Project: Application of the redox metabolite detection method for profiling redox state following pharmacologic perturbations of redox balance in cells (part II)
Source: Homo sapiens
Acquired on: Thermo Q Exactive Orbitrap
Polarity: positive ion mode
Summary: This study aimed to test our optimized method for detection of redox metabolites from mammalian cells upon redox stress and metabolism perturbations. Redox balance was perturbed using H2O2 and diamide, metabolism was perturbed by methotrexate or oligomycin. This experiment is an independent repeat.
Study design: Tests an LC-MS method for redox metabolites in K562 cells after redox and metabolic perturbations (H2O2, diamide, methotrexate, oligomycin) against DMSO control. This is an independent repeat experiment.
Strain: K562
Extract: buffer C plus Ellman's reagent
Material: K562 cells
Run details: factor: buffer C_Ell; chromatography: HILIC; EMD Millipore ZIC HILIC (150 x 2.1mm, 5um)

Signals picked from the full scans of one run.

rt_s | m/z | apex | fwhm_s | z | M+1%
515 | 416.224 | 2.0e5 | 9 | - | -
515 | 248.016 | 1.9e5 | 13 | - | -
517 | 446.158 | 1.0e6 | 9 | - | -
517 | 157.074 | 1.0e6 | 11 | - | -
519 | 138.066 | 1.0e6 | 11 | - | -
519 | 196.064 | 4.5e5 | 13 | - | -
521 | 296.065 | 1.0e6 | 11 | - | -
521 | 125.000 | 9.1e5 | 13 | - | -
523 | 258.220 | 6.1e5 | 17 | - | -
523 | 132.285 | 5.9e5 | 19 | - | -
523 | 154.058 | 5.4e5 | 19 | - | -
523 | 230.078 | 4.3e5 | 13 | - | -
523 | 572.230 | 3.0e5 | 9 | - | -
525 | 87.079 | 8.0e5 | 17 | - | -
525 | 264.142 | 7.8e5 | 13 | - | -
528 | 72.055 | 1.0e6 | 13 | - | -
528 | 87.055 | 7.9e5 | 17 | - | -
528 | 520.248 | 5.5e5 | 9 | - | -
530 | 612.169 | 7.8e5 | 17 | - | -
532 | 132.095 | 1.1e6 | 6 | - | -
532 | 115.069 | 5.3e5 | 15 | - | -
532 | 367.065 | 4.4e5 | 9 | - | -
534 | 309.128 | 1.0e6 | 13 | - | -
534 | 405.208 | 2.8e5 | 9 | - | -
534 | 102.128 | 2.6e5 | 21 | - | -
536 | 83.060 | 6.2e5 | 13 | - | -
536 | 319.038 | 4.8e5 | 9 | - | -
536 | 420.331 | 4.5e5 | 49 | - | -
536 | 687.144 | 3.2e5 | 9 | - | -
536 | 144.065 | 2.4e5 | 11 | - | -
536 | 536.164 | 1.6e5 | 9 | - | -
538 | 176.091 | 1.1e6 | 11 | - | -
538 | 157.074 | 1.0e6 | 13 | - | -
538 | 112.112 | 7.4e5 | 49 | - | -
538 | 158.165 | 6.8e5 | 26 | - | -
538 | 234.077 | 6.7e5 | 9 | - | -
538 | 111.074 | 5.9e5 | 15 | - | -
538 | 248.034 | 5.3e5 | 9 | - | -
538 | 118.079 | 5.3e5 | 13 | - | -
538 | 162.076 | 5.1e5 | 15 | - | -
538 | 244.165 | 4.8e5 | 11 | - | -
538 | 199.180 | 4.7e5 | 47 | - | -
538 | 427.159 | 4.6e5 | 11 | - | -
538 | 79.021 | 4.3e5 | 47 | - | -
538 | 237.107 | 4.3e5 | 9 | - | -
538 | 371.041 | 4.0e5 | 11 | - | -
538 | 143.995 | 3.7e5 | 9 | - | -
538 | 89.107 | 3.6e5 | 11 | - | -
538 | 163.060 | 3.5e5 | 15 | - | -
538 | 127.039 | 3.4e5 | 13 | - | -
538 | 195.122 | 2.9e5 | 36 | - | -
538 | 299.052 | 2.7e5 | 11 | - | -
540 | 174.039 | 9.0e5 | 41 | - | -
540 | 502.136 | 8.5e5 | 9 | - | -
540 | 213.098 | 7.4e5 | 47 | - | -
540 | 145.049 | 6.9e5 | 15 | - | -
540 | 377.202 | 4.9e5 | 9 | - | -
540 | 171.054 | 4.0e5 | 9 | - | -
540 | 199.100 | 2.9e5 | 9 | - | -
540 | 97.028 | 2.2e5 | 9 | - | -
540 | 191.164 | 1.2e5 | 9 | - | -
543 | 214.091 | 5.0e5 | 43 | - | -
543 | 625.736 | 4.9e5 | 17 | 2 | 73
543 | 152.047 | 4.6e5 | 24 | - | -
543 | 338.341 | 4.1e5 | 45 | - | -
543 | 194.084 | 2.7e5 | 17 | - | -
543 | 251.000 | 2.3e5 | 9 | - | -
545 | 151.048 | 5.4e5 | 11 | - | -
545 | 524.057 | 4.6e5 | 11 | - | -
545 | 356.278 | 2.3e5 | 13 | - | -
545 | 210.061 | 1.9e5 | 13 | - | -
545 | 308.217 | 1.2e5 | 6 | - | -
547 | 147.068 | 1.1e6 | 13 | - | -
547 | 73.789 | 7.1e5 | 13 | - | -
547 | 147.066 | 5.9e5 | 19 | - | -
547 | 147.086 | 4.4e5 | 9 | - | -
547 | 358.164 | 3.5e5 | 11 | - | -
547 | 272.171 | 3.4e5 | 13 | - | -
547 | 152.031 | 3.4e5 | 13 | - | -
547 | 428.035 | 3.3e5 | 11 | - | -
547 | 177.123 | 3.2e5 | 11 | - | -
547 | 73.901 | 1.8e5 | 15 | - | -
549 | 789.127 | 5.3e5 | 11 | - | -
549 | 130.011 | 5.0e5 | 15 | - | -
549 | 92.016 | 4.2e5 | 13 | - | -
549 | 112.023 | 3.5e5 | 13 | - | -
549 | 130.035 | 3.1e5 | 11 | - | -
549 | 85.052 | 2.4e5 | 11 | - | -
549 | 147.321 | 2.2e5 | 13 | - | -
551 | 190.118 | 9.3e5 | 11 | - | -
551 | 147.088 | 6.7e5 | 13 | - | -
551 | 293.145 | 6.1e5 | 11 | - | -
551 | 85.028 | 4.9e5 | 41 | - | -
551 | 102.074 | 2.9e5 | 13 | - | -
551 | 130.253 | 2.3e5 | 11 | - | -
553 | 131.047 | 1.1e6 | 19 | - | -
553 | 130.059 | 5.2e5 | 13 | - | -
553 | 147.096 | 4.1e5 | 21 | - | -
553 | 112.039 | 3.4e5 | 19 | - | -
553 | 583.114 | 3.0e5 | 19 | - | -
555 | 130.056 | 9.9e5 | 26 | - | -
555 | 147.028 | 6.8e5 | 11 | - | -
555 | 143.048 | 6.2e5 | 15 | - | -
555 | 708.128 | 4.5e5 | 15 | - | -
555 | 458.100 | 4.0e5 | 21 | - | -
555 | 485.070 | 2.3e5 | 9 | - | -
555 | 147.039 | 2.0e5 | 9 | - | -
558 | 758.132 | 9.6e5 | 11 | - | -
558 | 633.118 | 9.5e5 | 11 | - | -
558 | 376.050 | 9.1e5 | 13 | - | -
558 | 258.075 | 9.0e5 | 11 | - | -
558 | 127.021 | 8.5e5 | 13 | - | -
558 | 253.032 | 6.0e5 | 15 | - | -
558 | 751.092 | 5.2e5 | 13 | - | -
558 | 383.089 | 4.0e5 | 11 | - | -
558 | 127.019 | 4.0e5 | 17 | - | -
558 | 833.142 | 3.1e5 | 15 | - | -
558 | 125.985 | 2.2e5 | 9 | - | -
558 | 510.100 | 2.0e5 | 9 | - | -
558 | 130.068 | 1.9e5 | 13 | - | -
558 | 117.066 | 1.5e5 | 11 | - | -
560 | 626.079 | 1.1e6 | 13 | 1 | 22
560 | 74.024 | 1.1e6 | 13 | - | -
560 | 265.114 | 5.2e5 | 9 | - | -
560 | 126.028 | 5.1e5 | 9 | - | -
560 | 323.144 | 3.8e5 | 15 | - | -
560 | 111.008 | 3.6e5 | 17 | - | -
560 | 868.866 | 3.5e5 | 19 | - | -
560 | 130.022 | 2.4e5 | 13 | - | -
560 | 132.102 | 2.2e5 | 24 | - | -
560 | 171.061 | 2.1e5 | 13 | - | -
560 | 115.039 | 2.1e5 | 17 | - | -
560 | 70.029 | 2.0e5 | 9 | - | -
560 | 154.044 | 1.5e5 | 17 | - | -
560 | 308.069 | 7.7e4 | 6 | - | -
562 | 134.058 | 8.7e5 | 13 | - | -
562 | 159.029 | 6.2e5 | 17 | - | -
562 | 157.074 | 3.7e5 | 15 | - | -
562 | 176.103 | 2.9e5 | 11 | - | -
562 | 215.069 | 2.8e5 | 9 | - | -
562 | 449.050 | 2.6e5 | 11 | - | -
562 | 483.108 | 2.3e5 | 9 | - | -
562 | 210.060 | 2.3e5 | 15 | - | -
562 | 97.028 | 1.5e5 | 13 | - | -
562 | 159.117 | 1.3e5 | 15 | - | -
562 | 340.000 | 1.0e5 | 9 | - | -
564 | 72.044 | 6.0e5 | 13 | - | -
564 | 142.021 | 5.5e5 | 15 | - | -
564 | 113.023 | 5.2e5 | 17 | - | -
564 | 266.086 | 4.9e5 | 13 | - | -
564 | 170.096 | 4.4e5 | 47 | - | -
564 | 361.171 | 3.0e5 | 13 | - | -
564 | 204.134 | 2.9e5 | 11 | - | -
564 | 233.076 | 2.8e5 | 13 | - | -
564 | 368.082 | 2.7e5 | 17 | - | -
564 | 525.043 | 2.4e5 | 9 | - | -
564 | 177.031 | 2.3e5 | 11 | - | -
564 | 172.060 | 2.2e5 | 9 | - | -
564 | 413.997 | 2.0e5 | 9 | - | -
564 | 493.110 | 1.9e5 | 9 | - | -
564 | 250.999 | 1.7e5 | 13 | - | -
564 | 161.096 | 1.7e5 | 9 | - | -
564 | 400.028 | 1.5e5 | 9 | - | -
564 | 166.086 | 1.4e5 | 13 | - | -
564 | 91.052 | 1.3e5 | 11 | - | -
564 | 462.146 | 1.2e5 | 11 | - | -
564 | 450.105 | 1.2e5 | 9 | - | -
564 | 240.142 | 1.1e5 | 9 | - | -
564 | 156.029 | 1.1e5 | 9 | - | -
564 | 209.076 | 9.3e4 | 11 | - | -
566 | 204.043 | 9.7e5 | 15 | - | -
566 | 190.071 | 9.0e5 | 11 | - | -
566 | 567.049 | 6.4e5 | 17 | 1 | 24
566 | 273.018 | 6.2e5 | 17 | - | -
566 | 375.040 | 4.6e5 | 17 | - | -
566 | 551.072 | 4.4e5 | 11 | - | -
566 | 391.017 | 4.4e5 | 21 | - | -
566 | 516.032 | 3.5e5 | 17 | - | -
566 | 179.043 | 3.5e5 | 17 | - | -
566 | 465.015 | 3.4e5 | 9 | - | -
566 | 210.087 | 3.0e5 | 9 | - | -
566 | 378.083 | 2.8e5 | 13 | - | -
566 | 500.054 | 2.4e5 | 9 | - | -
566 | 263.087 | 2.3e5 | 9 | - | -
566 | 869.368 | 1.8e5 | 15 | - | -
566 | 92.059 | 1.7e5 | 11 | - | -
566 | 228.232 | 1.7e5 | 17 | - | -
566 | 101.017 | 1.6e5 | 11 | - | -
566 | 255.016 | 1.5e5 | 9 | - | -
566 | 313.143 | 1.3e5 | 9 | - | -
566 | 319.005 | 1.2e5 | 9 | - | -
566 | 125.090 | 1.0e5 | 11 | - | -
568 | 162.076 | 7.6e5 | 13 | - | -
568 | 375.053 | 7.3e5 | 11 | - | -
568 | 333.176 | 7.3e5 | 11 | - | -
568 | 263.073 | 6.6e5 | 9 | - | -
568 | 361.056 | 5.5e5 | 13 | - | -
568 | 333.106 | 4.5e5 | 11 | - | -
568 | 365.104 | 4.4e5 | 9 | - | -
568 | 284.028 | 4.1e5 | 11 | - | -
